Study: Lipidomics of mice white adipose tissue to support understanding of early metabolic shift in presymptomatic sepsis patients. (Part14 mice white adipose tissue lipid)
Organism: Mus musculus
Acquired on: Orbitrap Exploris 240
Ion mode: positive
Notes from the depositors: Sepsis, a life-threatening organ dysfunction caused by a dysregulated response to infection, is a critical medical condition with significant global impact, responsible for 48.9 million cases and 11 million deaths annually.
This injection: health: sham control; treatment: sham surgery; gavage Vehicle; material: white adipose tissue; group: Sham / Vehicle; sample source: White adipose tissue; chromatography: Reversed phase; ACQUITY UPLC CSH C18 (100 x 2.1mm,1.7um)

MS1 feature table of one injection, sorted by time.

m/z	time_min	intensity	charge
730.484	10.97	5.1e5	-
777.232	10.97	3.4e5	-
678.592	10.98	2.2e6	1
838.216	10.98	1.0e6	1
639.564	10.98	6.8e5	-
824.618	10.99	4.0e5	-
335.258	10.99	3.9e5	-
1231.995	10.99	3.8e5	-
1271.976	10.99	3.4e5	-
591.498	11.00	9.5e5	1
675.567	11.00	9.2e5	-
1229.987	11.00	8.9e5	-
1260.015	11.00	6.1e5	-
770.457	11.00	5.1e5	-
677.555	11.00	4.3e5	-
641.468	11.00	4.3e5	-
227.450	11.00	4.0e5	-
236.167	11.00	3.8e5	-
274.274	11.00	3.5e5	-
1048.201	11.01	1.4e6	-
702.469	11.01	1.2e6	1
640.525	11.01	6.9e5	-
628.195	11.01	6.5e5	-
912.216	11.01	6.4e5	-
1104.169	11.01	6.3e5	1
1107.167	11.01	5.3e5	-
911.220	11.01	5.1e5	-
910.219	11.01	4.7e5	-
683.502	11.01	4.6e5	-
263.237	11.01	4.3e5	-
760.587	11.01	4.1e5	-
831.425	11.01	3.0e5	-
720.590	11.03	2.6e6	1
1361.063	11.03	1.3e6	1
203.086	11.03	1.1e6	-
817.193	11.03	5.1e5	-
573.486	11.03	4.9e5	-
716.433	11.03	4.3e5	-
1029.321	11.03	3.7e5	-
771.640	11.03	3.6e5	-
350.254	11.03	2.6e5	-
339.290	11.04	5.2e5	-
371.240	11.04	3.6e5	-
1296.987	11.04	3.6e5	-
810.602	11.04	3.0e5	-
774.601	11.05	2.3e6	1
701.466	11.05	2.3e6	-
1259.013	11.05	1.9e6	-
658.475	11.05	1.8e6	1
203.081	11.05	9.1e5	-
1106.170	11.05	8.3e5	-
769.454	11.05	7.7e5	-
676.626	11.05	3.7e5	-
852.251	11.05	3.2e5	-
670.241	11.05	2.9e5	-
570.457	11.05	2.7e5	-
1047.203	11.06	2.0e6	-
766.536	11.06	1.1e6	1
1488.103	11.06	8.3e5	1
880.245	11.06	6.0e5	-
706.577	11.06	4.8e5	-
228.105	11.06	3.2e5	-
242.120	11.06	3.0e5	-
222.112	11.06	2.9e5	-
752.559	11.07	2.4e6	1
648.555	11.07	1.6e6	-
836.615	11.07	7.1e5	-
1160.231	11.07	3.4e5	1
1049.203	11.08	5.9e5	-
596.526	11.08	5.5e5	1
770.568	11.09	6.6e5	-
778.564	11.09	4.1e5	-
629.196	11.09	2.9e5	-
878.246	11.10	7.9e5	-
1104.263	11.10	5.2e5	-
879.247	11.11	7.2e5	-
771.572	11.12	3.0e5	-
776.559	11.13	2.3e6	1
723.532	11.13	3.8e5	1
764.574	11.13	2.9e5	-
1040.327	11.13	2.7e5	-
710.519	11.13	2.3e5	-
670.188	11.19	7.1e5	1
774.253	11.20	1.0e6	1
968.205	11.24	7.7e5	1
1086.250	11.24	2.8e5	-
1103.265	11.25	7.7e5	-
1100.266	11.27	1.2e6	1
1074.234	11.27	5.9e5	-
1088.250	11.28	2.4e5	-
746.605	11.31	8.2e5	1
1075.233	11.31	3.7e5	-
1072.234	11.32	6.3e5	1
1148.306	11.34	2.3e5	1
800.617	11.40	1.7e6	1
824.617	11.40	4.2e5	1
288.922	11.46	2.4e5	-
1224.324	11.48	2.3e5	1
862.251	11.49	9.1e5	-
819.193	11.51	3.4e5	1
712.289	11.52	2.1e6	1
863.252	11.52	7.5e5	1
855.150	11.52	5.4e5	1
817.193	11.52	4.6e5	-
818.195	11.52	3.8e5	-
710.572	11.53	5.1e5	1
214.918	11.53	2.3e5	-
684.557	11.57	7.0e5	1
596.525	11.58	1.6e6	1
617.454	11.58	4.9e5	1
689.513	11.58	2.7e5	1
601.480	11.59	8.7e5	1
624.556	11.60	3.7e5	1
1058.256	11.61	3.0e5	1
984.236	11.68	8.5e5	1
796.622	11.68	2.9e5	-
663.496	11.69	1.0e6	1
700.588	11.69	2.6e5	1
658.541	11.71	2.2e6	1
686.572	11.71	6.8e5	1
774.253	11.72	8.2e5	1
679.470	11.72	7.0e5	-
1100.266	11.77	6.8e5	-
1101.266	11.80	7.3e5	1
662.565	11.80	4.0e5	-
688.588	11.81	7.9e5	1
1073.235	11.81	4.3e5	-
702.601	11.81	4.0e5	-
665.512	11.82	1.2e6	1
681.485	11.82	9.7e5	1
702.543	11.87	1.8e6	1
1072.234	11.87	4.9e5	-
1074.233	11.87	4.0e5	1
1044.204	11.88	2.1e6	1
794.569	11.88	2.9e5	1
1049.204	11.90	3.3e5	-
770.569	11.91	5.6e5	1
650.572	11.94	3.7e5	1
622.541	11.97	1.7e6	1
627.496	11.98	8.1e5	1
643.470	11.98	5.2e5	1
705.486	11.99	5.2e5	1
689.512	12.00	6.9e5	1
712.588	12.00	5.2e5	1
684.556	12.02	1.4e6	1
1134.254	12.02	2.6e5	1
774.539	12.04	2.7e5	-
634.541	12.07	1.2e6	1
838.632	12.09	6.8e5	1
788.269	12.10	4.5e5	1
812.617	12.10	2.4e5	-
728.229	12.14	3.1e5	1
790.268	12.14	2.6e5	-
785.653	12.18	8.2e5	1
1041.298	12.18	6.0e5	-
1029.282	12.18	2.6e5	-
989.240	12.19	5.5e5	-
1043.297	12.19	3.8e5	-
782.570	12.20	2.4e5	-
1012.268	12.21	1.4e6	1
1026.281	12.21	5.3e5	1
563.465	12.21	5.1e5	-
1016.266	12.21	4.2e5	1
1005.166	12.21	4.1e5	1
1040.298	12.22	6.1e5	-
1042.297	12.22	5.6e5	-
728.559	12.22	3.7e5	1
778.576	12.23	5.3e5	1
772.621	12.23	3.3e5	1
1015.267	12.25	7.5e5	-
908.239	12.28	1.4e6	1
1103.265	12.28	5.5e5	1
1072.234	12.28	3.6e5	1
762.601	12.32	2.5e6	1
1044.204	12.32	2.1e6	1
1100.266	12.33	8.4e5	1
740.265	12.34	6.4e5	1
610.221	12.38	4.8e5	1
1192.316	12.38	3.7e5	1
1134.254	12.39	5.9e5	1
1137.253	12.39	4.4e5	1
379.014	12.41	2.7e5	-
1136.253	12.42	6.5e5	-
650.536	12.42	4.0e5	-
1190.316	12.43	3.3e5	1
586.531	12.57	3.8e5	1
938.284	12.58	3.3e5	-
1010.325	12.58	2.5e5	1
669.264	12.60	8.4e5	1
651.451	12.61	3.5e5	1
953.359	12.61	2.4e5	-
605.454	12.62	2.7e6	1
948.361	12.62	2.5e6	1
668.263	12.62	1.2e6	-
1155.971	12.62	1.1e6	1
935.344	12.62	7.6e5	-
612.557	12.62	7.6e5	1
648.556	12.62	3.4e5	1
937.342	12.62	3.2e5	-
894.206	12.62	3.0e5	-
